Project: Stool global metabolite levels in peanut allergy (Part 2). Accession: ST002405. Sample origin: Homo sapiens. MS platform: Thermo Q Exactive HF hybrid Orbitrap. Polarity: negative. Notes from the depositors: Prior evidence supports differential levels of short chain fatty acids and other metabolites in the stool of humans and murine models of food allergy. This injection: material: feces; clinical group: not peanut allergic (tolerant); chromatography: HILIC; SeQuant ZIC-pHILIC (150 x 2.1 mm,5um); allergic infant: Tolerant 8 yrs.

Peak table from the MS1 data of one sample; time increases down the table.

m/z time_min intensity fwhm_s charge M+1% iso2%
112.9625 0.10 9.2e4 11 - - -
88.8246 0.10 4.6e4 6 - - -
135.0445 0.12 2.0e5 12 - - -
164.0713 0.12 1.8e5 7 1 4 -
89.0077 0.12 1.5e5 10 - - -
199.1703 0.12 1.4e5 20 1 13 -
116.9277 0.12 1.4e5 4 - - -
150.0555 0.12 1.4e5 11 - - -
128.0345 0.12 1.3e5 5 - - -
80.9641 0.12 1.0e5 7 - - -
233.1041 0.12 1.0e5 7 - - -
137.1039 0.12 8.2e4 5 - - -
110.0240 0.12 7.7e4 12 - - -
143.0708 0.12 7.7e4 8 - - -
112.0396 0.12 7.5e4 7 - - -
205.0348 0.12 7.0e4 9 - - -
135.0657 0.12 6.7e4 10 - - -
227.2013 0.12 6.7e4 9 - - -
144.0659 0.12 6.3e4 9 - - -
94.0287 0.12 6.3e4 7 - - -
145.0500 0.12 5.9e4 10 - - -
134.0466 0.12 5.3e4 9 - - -
160.0609 0.12 5.3e4 5 - - -
95.0241 0.12 5.3e4 12 - - -
118.0503 0.12 5.0e4 7 - - -
116.9336 0.12 4.9e4 5 - - -
139.0505 0.12 4.9e4 9 - - -
100.0390 0.12 4.7e4 20 - - -
163.0607 0.12 4.6e4 11 - - -
179.0555 0.12 4.5e4 13 - - -
299.2590 0.12 4.4e4 7 - - -
98.0238 0.14 2.8e5 22 - - -
281.2484 0.14 1.9e5 6 1 21 -
146.0241 0.14 1.6e5 6 - - -
128.0710 0.14 1.3e5 11 - - -
129.0915 0.14 1.1e5 12 - - -
233.1545 0.14 1.1e5 13 - - -
85.0285 0.14 1.0e5 11 - - -
122.0241 0.14 1.0e5 7 - - -
215.0095 0.14 9.0e4 8 1 12 -
239.0593 0.14 8.2e4 8 - - -
149.0601 0.14 7.2e4 9 - - -
71.0128 0.14 7.1e4 12 - - -
74.0237 0.14 6.9e4 16 - - -
136.0397 0.14 6.3e4 8 - - -
193.0712 0.14 6.1e4 8 - - -
85.9985 0.14 6.1e4 8 - - -
279.2325 0.14 6.0e4 7 - - -
183.1133 0.14 5.6e4 8 - - -
178.0870 0.14 5.3e4 6 - - -
199.0761 0.14 5.2e4 9 - - -
138.0555 0.14 4.9e4 15 - - -
98.9659 0.14 4.7e4 15 - - -
171.1385 0.16 1.7e5 24 1 10 -
96.9688 0.16 1.7e5 160 - - -
86.0237 0.16 5.5e4 25 - - -
84.9897 0.16 5.3e4 14 - - -
122.9668 0.16 4.9e4 6 - - -
94.0290 0.16 4.8e4 12 - - -
80.0107 0.20 6.5e4 17 - - -
128.0347 0.20 6.1e4 12 - - -
93.0003 0.23 1.2e5 16 - - -
166.9568 0.26 1.4e5 12 - - -
92.0205 0.26 5.4e4 10 - - -
116.9278 0.28 8.2e4 17 - - -
174.9855 0.30 4.8e4 59 - - -
92.0334 0.32 6.6e4 7 - - -
109.0399 0.32 5.5e4 25 - - -
235.1701 0.32 5.4e4 189 - - -
114.0552 0.34 1.6e5 5 - - -
101.0235 0.34 1.2e5 18 - - -
89.0383 0.34 8.7e4 8 - - -
234.1690 0.41 8.0e4 172 - - -
89.0387 0.41 7.2e4 10 - - -
114.0552 0.43 1.2e5 24 - - -
91.0389 0.80 7.3e4 7 - - -
93.0179 0.80 4.4e4 7 - - -
114.0552 0.89 6.2e4 46 - - -
109.0399 0.91 5.3e4 30 - - -
89.0081 0.91 4.5e4 30 - - -
114.9355 0.97 4.9e4 26 - - -
115.0393 1.00 4.6e4 17 - - -
90.9703 1.02 1.7e5 50 - - -
83.0240 1.26 5.1e4 48 - - -
87.0077 1.28 5.5e4 9 - - -
114.9354 1.39 4.4e4 22 - - -
103.9980 1.49 6.7e4 76 - - -
101.0234 1.49 5.0e4 15 - - -
87.0077 1.62 5.3e4 52 - - -
93.0178 1.62 4.9e4 21 - - -
91.0388 1.67 5.8e4 34 - - -
80.0107 1.76 7.4e4 80 - - -
93.0178 1.76 5.2e4 19 - - -
101.0234 1.76 4.3e4 17 - - -
116.0708 1.91 1.0e5 55 1 6 -
162.9596 1.96 1.5e5 148 - - -
101.0235 1.96 4.7e4 17 - - -
93.0003 1.98 8.8e4 39 - - -
74.9897 2.04 1.5e5 26 - - -
92.0206 2.04 1.5e5 45 - - -
400.8678 2.07 8.4e4 147 - - -
91.0388 2.15 4.6e4 15 - - -
166.9568 2.18 2.8e5 141 - - -
228.9316 2.20 2.4e5 134 1 2 -
294.9036 2.20 1.4e5 138 - - -
334.8961 2.20 8.7e4 144 - - -
95.9791 2.20 4.7e4 36 - - -
169.0977 2.20 4.6e4 155 - - -
156.9426 2.31 5.6e4 84 - - -
80.0107 2.33 7.5e4 38 - - -
103.9980 2.37 6.9e4 61 - - -
272.9218 2.40 6.3e4 137 - - -
93.0178 2.46 4.4e4 8 - - -
122.9667 2.48 2.5e5 130 - - -
90.9703 2.48 1.9e5 97 - - -
184.9675 2.48 1.4e5 113 - - -
80.0107 2.51 6.9e4 25 - - -
172.9574 2.51 4.7e4 133 - - -
588.4668 2.64 5.6e4 15 1 31 -
114.9354 2.64 4.8e4 10 - - -
278.2253 2.66 2.4e5 16 2 36 -
557.4579 2.68 6.5e4 16 1 38 -
653.5148 2.68 4.6e4 18 1 46 -
123.9013 2.71 5.7e4 26 - - -
300.1401 2.74 7.8e4 16 2 46 -
286.2225 2.74 7.4e4 21 - - -
339.1998 2.76 2.2e5 15 1 20 -
309.2802 2.76 7.1e4 16 1 20 -
314.1194 2.79 1.7e5 14 2 29 -
281.1626 2.79 4.8e4 15 - - -
239.0597 2.79 4.8e4 24 - - -
307.1299 2.81 1.8e5 14 2 26 -
287.2305 2.81 7.2e4 16 2 39 -
303.1089 2.81 7.0e4 21 - - -
295.1377 2.81 4.7e4 12 - - -
317.1432 2.81 4.4e4 17 2 24 -
321.1086 2.81 4.3e4 14 - - -
301.1298 2.84 2.6e5 15 2 36 -
269.2488 2.84 2.0e5 14 - - -
300.1222 2.84 1.9e5 14 2 30 -
241.1174 2.84 1.8e5 25 2 32 -
248.1253 2.84 1.2e5 20 2 32 -
295.2643 2.84 6.9e4 14 - - -
303.2332 2.84 6.8e4 17 - - -
537.3258 2.84 6.3e4 14 - - -
555.3365 2.84 5.5e4 15 - - -
237.1244 2.84 5.2e4 41 - - -
305.2488 2.84 4.9e4 14 - - -
321.1741 2.84 4.8e4 12 - - -
254.1889 2.86 2.3e5 19 - - -
535.3101 2.86 1.2e5 15 1 30 -
309.1274 2.86 1.2e5 25 2 42 -
513.2893 2.86 1.1e5 15 1 38 -
391.1796 2.86 9.3e4 14 - - -
276.1569 2.86 7.0e4 20 - - -
268.2047 2.86 5.9e4 17 - - -
511.2732 2.86 5.1e4 19 - - -
90.9705 2.86 4.6e4 8 - - -
308.1194 2.89 3.2e5 13 2 30 -
553.3206 2.89 2.3e5 15 1 37 -
277.2175 2.89 1.8e5 15 - - -
549.3447 2.89 1.6e5 15 1 35 -
383.1899 2.89 1.0e5 10 - - -
321.2434 2.89 8.5e4 14 - - -
461.3270 2.89 7.6e4 20 1 30 -
433.2959 2.89 6.3e4 27 - - -
397.2053 2.89 6.2e4 10 - - -
255.3061 2.89 6.0e4 12 - - -
499.3100 2.89 6.0e4 14 - - -
317.1327 2.89 6.0e4 16 - - -
367.1584 2.89 6.0e4 10 - - -
111.0193 2.89 5.9e4 15 - - -
539.3052 2.89 5.8e4 13 - - -
285.2435 2.89 5.7e4 13 - - -
267.2333 2.89 4.5e4 15 - - -
303.2253 2.89 4.5e4 8 - - -
303.1967 2.91 2.8e5 14 1 20 -
274.1414 2.91 2.6e5 19 2 34 -
293.2126 2.91 2.6e5 14 1 14 -
247.1355 2.91 2.2e5 16 2 31 -
267.1968 2.91 1.8e5 18 2 40 -
507.3691 2.91 1.7e5 21 1 49 -
309.2075 2.91 1.6e5 20 - - -
253.2175 2.91 1.6e5 12 - - -
269.2124 2.91 1.2e5 15 - - -
322.1169 2.91 1.1e5 12 2 43 -
547.3288 2.91 9.3e4 16 1 44 -
277.1453 2.91 9.3e4 18 - - -
569.3149 2.91 9.1e4 20 1 35 -
399.2211 2.91 7.9e4 16 - - -
374.2452 2.91 7.7e4 12 - - -
333.2072 2.91 7.1e4 17 - - -
331.1915 2.91 6.6e4 18 - - -
357.2651 2.91 6.6e4 19 - - -
509.3848 2.91 6.4e4 21 1 47 -
383.1536 2.91 6.2e4 20 - - -
571.3307 2.91 6.2e4 16 - - -
234.1278 2.91 6.2e4 18 - - -
385.2056 2.91 5.8e4 14 - - -
535.4009 2.91 4.7e4 17 - - -
